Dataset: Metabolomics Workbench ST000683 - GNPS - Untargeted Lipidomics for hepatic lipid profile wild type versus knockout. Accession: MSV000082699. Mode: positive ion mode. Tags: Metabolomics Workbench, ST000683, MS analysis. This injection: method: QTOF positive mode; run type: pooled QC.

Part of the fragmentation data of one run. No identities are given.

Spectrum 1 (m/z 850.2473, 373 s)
[184.074 = 66 / 281.050 = 84 / 341.020 = 104 / 355.070 = 373 / 371.104 = 249 / 429.094 = 133 / 445.120 = 174 / 503.119 = 53 / 815.216 = 129 / 850.251 = 1000]

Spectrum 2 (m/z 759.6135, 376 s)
[86.098 = 45 / 125.000 = 106 / 184.072 = 1000 / 184.856 = 46 / 184.960 = 58 / 185.075 = 371 / 496.337 = 34 / 497.343 = 50 / 576.505 = 31 / 757.152 = 190]

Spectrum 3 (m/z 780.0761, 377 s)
[146.982 = 73 / 184.073 = 250 / 575.502 = 201 / 597.482 = 778 / 721.473 = 1000 / 758.568 = 281 / 759.575 = 399 / 760.574 = 249]

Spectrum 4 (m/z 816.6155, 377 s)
[184.073 = 124 / 758.568 = 1000 / 816.618 = 229]

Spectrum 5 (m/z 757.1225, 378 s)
[124.997 = 26 / 184.073 = 1000 / 185.078 = 148 / 575.499 = 22]

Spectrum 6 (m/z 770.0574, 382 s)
[184.073 = 273 / 579.535 = 194 / 580.535 = 1000 / 581.541 = 864 / 721.471 = 40 / 752.549 = 47 / 753.551 = 78 / 758.568 = 240 / 759.573 = 237 / 770.061 = 65]

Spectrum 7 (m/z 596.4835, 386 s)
[179.105 = 162 / 207.103 = 482 / 225.114 = 318 / 291.158 = 203 / 309.168 = 455 / 477.383 = 224 / 533.461 = 136 / 561.457 = 576 / 579.457 = 680 / 596.488 = 1000]

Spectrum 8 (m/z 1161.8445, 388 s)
[184.073 = 302 / 758.567 = 1000 / 759.570 = 481 / 780.540 = 721 / 781.531 = 273 / 781.560 = 402 / 784.586 = 437 / 785.597 = 272 / 806.563 = 744 / 1161.832 = 783]

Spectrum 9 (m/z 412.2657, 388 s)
[86.096 = 95 / 162.948 = 163 / 319.189 = 443 / 319.204 = 297 / 320.200 = 502 / 321.214 = 457 / 345.210 = 1000 / 346.187 = 95 / 346.213 = 513 / 412.269 = 511]

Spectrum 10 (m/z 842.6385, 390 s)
[184.073 = 114 / 784.586 = 1000 / 842.637 = 201]

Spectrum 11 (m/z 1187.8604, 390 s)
[184.074 = 71 / 623.501 = 40 / 747.485 = 75 / 748.499 = 41 / 784.584 = 632 / 785.590 = 414 / 806.561 = 1000 / 807.569 = 472 / 808.578 = 144 / 1187.858 = 482]

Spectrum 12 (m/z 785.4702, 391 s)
[86.098 = 35 / 125.001 = 84 / 184.073 = 1000 / 185.076 = 429 / 496.335 = 27 / 497.342 = 27 / 602.522 = 24 / 783.087 = 172]

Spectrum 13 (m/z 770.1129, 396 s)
[184.073 = 1000 / 185.076 = 289 / 186.077 = 104 / 629.538 = 55 / 734.572 = 70 / 756.553 = 46]

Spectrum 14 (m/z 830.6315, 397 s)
[184.073 = 121 / 625.527 = 12 / 647.500 = 119 / 743.579 = 18 / 771.496 = 121 / 772.586 = 1000]

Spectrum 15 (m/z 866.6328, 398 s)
[184.074 = 109 / 585.515 = 10 / 766.575 = 22 / 808.586 = 1000 / 848.654 = 30 / 866.640 = 187]

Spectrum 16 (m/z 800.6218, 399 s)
[184.073 = 274 / 185.077 = 33 / 186.079 = 12 / 742.573 = 1000 / 768.584 = 11 / 790.584 = 15]

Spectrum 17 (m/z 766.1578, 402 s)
[184.073 = 1000 / 526.335 = 51 / 625.516 = 595 / 707.497 = 67 / 764.134 = 32]

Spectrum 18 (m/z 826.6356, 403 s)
[184.073 = 177 / 743.555 = 12 / 766.125 = 13 / 767.502 = 11 / 768.590 = 1000 / 808.577 = 12 / 826.636 = 538]

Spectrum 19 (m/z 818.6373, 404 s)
[184.073 = 256 / 760.584 = 1000]

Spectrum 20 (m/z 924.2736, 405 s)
[266.998 = 36 / 281.052 = 71 / 341.018 = 89 / 355.069 = 262 / 371.101 = 252 / 429.089 = 206 / 445.119 = 152 / 503.107 = 39 / 889.234 = 115 / 924.269 = 1000]

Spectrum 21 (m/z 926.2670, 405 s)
[355.072 = 115 / 356.069 = 62 / 357.067 = 78 / 371.100 = 98 / 372.102 = 53 / 373.099 = 68 / 429.089 = 67 / 431.087 = 67 / 891.231 = 123 / 926.265 = 1000]

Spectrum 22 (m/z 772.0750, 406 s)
[125.000 = 22 / 184.073 = 1000 / 185.077 = 63 / 599.501 = 30 / 723.491 = 45 / 724.496 = 45 / 760.583 = 319 / 761.586 = 299 / 762.586 = 40 / 772.072 = 81]

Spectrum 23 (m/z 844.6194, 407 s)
[184.072 = 182 / 185.075 = 6 / 760.595 = 28 / 761.589 = 228 / 785.567 = 7 / 786.597 = 523 / 834.593 = 5 / 836.605 = 6 / 837.615 = 5 / 844.621 = 1000]

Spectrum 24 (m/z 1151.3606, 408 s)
[184.073 = 68 / 599.503 = 59 / 723.493 = 65 / 760.585 = 691 / 761.550 = 27 / 761.589 = 216 / 774.596 = 31 / 782.564 = 1000 / 783.569 = 173 / 1151.355 = 274]

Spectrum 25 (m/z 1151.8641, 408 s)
[184.073 = 100 / 723.497 = 107 / 760.586 = 795 / 761.583 = 485 / 762.602 = 48 / 781.533 = 41 / 782.570 = 1000 / 783.566 = 698 / 784.588 = 137 / 1151.873 = 701]

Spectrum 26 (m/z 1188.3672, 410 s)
[760.591 = 254 / 782.566 = 406 / 783.562 = 216 / 808.576 = 382 / 810.600 = 278 / 810.633 = 293 / 832.579 = 469 / 833.588 = 384 / 835.600 = 313 / 1188.369 = 1000]

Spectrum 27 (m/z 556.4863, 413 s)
[183.178 = 12 / 257.212 = 112 / 283.228 = 62 / 285.244 = 25 / 311.262 = 30 / 313.279 = 60 / 339.287 = 141 / 521.454 = 1000 / 539.481 = 42]

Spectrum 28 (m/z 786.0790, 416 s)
[86.098 = 42 / 125.000 = 102 / 184.073 = 1000 / 184.961 = 51 / 185.167 = 24 / 502.328 = 31 / 506.358 = 24 / 524.371 = 80 / 603.533 = 30 / 784.094 = 183]

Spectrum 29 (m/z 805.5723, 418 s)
[184.074 = 53 / 502.335 = 91 / 506.359 = 86 / 603.544 = 32 / 663.442 = 23 / 663.937 = 12 / 746.549 = 21 / 765.477 = 30 / 786.591 = 17 / 805.571 = 1000]

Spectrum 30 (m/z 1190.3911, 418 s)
[184.073 = 46 / 625.516 = 29 / 749.507 = 49 / 750.529 = 11 / 786.598 = 747 / 787.605 = 183 / 788.599 = 16 / 808.580 = 1000 / 809.585 = 237 / 1190.377 = 338]
